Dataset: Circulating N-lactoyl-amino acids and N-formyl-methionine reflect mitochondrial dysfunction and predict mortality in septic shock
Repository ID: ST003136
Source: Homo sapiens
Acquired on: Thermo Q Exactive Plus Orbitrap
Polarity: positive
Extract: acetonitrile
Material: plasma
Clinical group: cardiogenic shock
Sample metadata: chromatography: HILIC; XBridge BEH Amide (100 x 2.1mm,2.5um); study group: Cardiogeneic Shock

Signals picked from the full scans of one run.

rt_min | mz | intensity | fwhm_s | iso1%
4.06 | 305.186 | 1.5e5 | 6 | -
4.06 | 199.180 | 7.9e4 | 28 | -
4.06 | 145.076 | 5.7e4 | 5 | -
4.06 | 593.711 | 4.4e4 | 14 | -
4.08 | 130.065 | 9.5e5 | 7 | 9
4.08 | 115.054 | 3.1e5 | 6 | -
4.08 | 160.076 | 2.2e5 | 8 | -
4.08 | 74.024 | 2.0e5 | 9 | -
4.08 | 218.092 | 2.0e5 | 14 | -
4.08 | 221.092 | 1.9e5 | 6 | -
4.08 | 314.149 | 1.0e5 | 11 | -
4.08 | 463.086 | 9.4e4 | 8 | -
4.08 | 408.180 | 9.2e4 | 18 | -
4.08 | 92.037 | 8.6e4 | 7 | -
4.08 | 235.071 | 8.3e4 | 7 | -
4.08 | 173.071 | 7.6e4 | 6 | -
4.08 | 786.599 | 7.0e4 | 18 | -
4.08 | 82.053 | 5.8e4 | 35 | -
4.08 | 579.035 | 5.6e4 | 13 | -
4.10 | 190.086 | 6.5e5 | 7 | -
4.10 | 389.045 | 5.0e5 | 3 | -
4.10 | 207.113 | 4.6e5 | 6 | -
4.10 | 121.078 | 3.7e5 | 7 | -
4.10 | 164.074 | 2.6e5 | 6 | -
4.10 | 93.070 | 2.1e5 | 5 | -
4.10 | 646.358 | 1.9e5 | 6 | -
4.10 | 167.259 | 1.6e5 | 6 | -
4.10 | 375.086 | 1.5e5 | 7 | -
4.10 | 611.343 | 1.4e5 | 6 | 31
4.10 | 164.925 | 1.4e5 | 7 | -
4.10 | 162.113 | 1.2e5 | 7 | -
4.10 | 583.255 | 9.9e4 | 14 | -
4.10 | 99.067 | 9.6e4 | 53 | -
4.10 | 759.573 | 8.3e4 | 14 | -
4.10 | 417.166 | 8.2e4 | 8 | -
4.10 | 760.583 | 8.1e4 | 18 | -
4.10 | 244.050 | 7.6e4 | 8 | -
4.10 | 288.086 | 7.6e4 | 9 | -
4.10 | 116.082 | 7.4e4 | 52 | -
4.10 | 317.161 | 7.3e4 | 14 | -
4.10 | 241.105 | 7.2e4 | 9 | -
4.10 | 478.215 | 6.7e4 | 15 | -
4.10 | 422.195 | 6.7e4 | 13 | -
4.10 | 224.095 | 6.3e4 | 35 | -
4.10 | 115.095 | 6.2e4 | 15 | -
4.10 | 71.061 | 6.1e4 | 14 | -
4.10 | 122.060 | 5.7e4 | 19 | -
4.10 | 327.008 | 4.5e4 | 45 | -
4.12 | 91.054 | 1.0e6 | 7 | 7
4.12 | 167.084 | 7.6e5 | 8 | 12
4.12 | 359.112 | 4.6e5 | 7 | -
4.12 | 367.064 | 4.0e5 | 6 | -
4.12 | 77.038 | 3.9e5 | 7 | -
4.12 | 175.079 | 2.3e5 | 6 | -
4.12 | 148.076 | 1.7e5 | 8 | -
4.12 | 79.054 | 1.7e5 | 5 | -
4.12 | 102.046 | 1.6e5 | 7 | -
4.12 | 105.070 | 1.3e5 | 6 | -
4.12 | 479.128 | 1.1e5 | 7 | -
4.12 | 147.113 | 7.7e4 | 11 | -
4.12 | 183.102 | 7.1e4 | 7 | -
4.12 | 113.071 | 6.6e4 | 56 | -
4.12 | 609.328 | 6.0e4 | 7 | -
4.12 | 266.106 | 5.3e4 | 15 | -
4.12 | 155.070 | 5.0e4 | 15 | -
4.12 | 142.061 | 4.6e4 | 35 | -
4.14 | 94.065 | 1.0e6 | 5 | 8
4.14 | 261.094 | 8.0e5 | 7 | 9
4.14 | 136.076 | 7.2e5 | 8 | 8
4.14 | 192.105 | 3.3e5 | 7 | -
4.14 | 303.095 | 2.5e5 | 5 | -
4.14 | 163.086 | 1.5e5 | 9 | -
4.14 | 174.055 | 1.4e5 | 9 | -
4.14 | 263.139 | 1.3e5 | 6 | -
4.14 | 578.338 | 1.2e5 | 5 | -
4.14 | 371.124 | 1.1e5 | 5 | -
4.14 | 435.164 | 1.1e5 | 6 | -
4.14 | 121.065 | 1.0e5 | 8 | -
4.14 | 277.069 | 9.1e4 | 8 | -
4.14 | 104.062 | 8.1e4 | 5 | -
4.14 | 182.103 | 6.0e4 | 8 | -
4.14 | 71.049 | 5.6e4 | 6 | -
4.16 | 220.064 | 8.9e5 | 7 | -
4.16 | 253.056 | 7.7e5 | 8 | 10
4.16 | 242.046 | 6.9e5 | 5 | -
4.16 | 247.048 | 6.1e5 | 7 | -
4.16 | 593.333 | 4.4e5 | 8 | 31
4.16 | 406.207 | 3.7e5 | 6 | -
4.16 | 130.050 | 3.6e5 | 8 | -
4.16 | 291.031 | 3.6e5 | 10 | -
4.16 | 228.027 | 3.5e5 | 7 | -
4.16 | 646.416 | 3.4e5 | 6 | 30
4.16 | 85.028 | 3.3e5 | 7 | -
4.16 | 534.312 | 3.0e5 | 5 | -
4.16 | 333.078 | 2.8e5 | 5 | -
4.16 | 234.167 | 2.4e5 | 6 | -
4.16 | 477.213 | 1.8e5 | 13 | -
4.16 | 436.122 | 1.6e5 | 8 | -
4.16 | 257.155 | 1.5e5 | 5 | -
4.16 | 206.045 | 1.5e5 | 6 | -
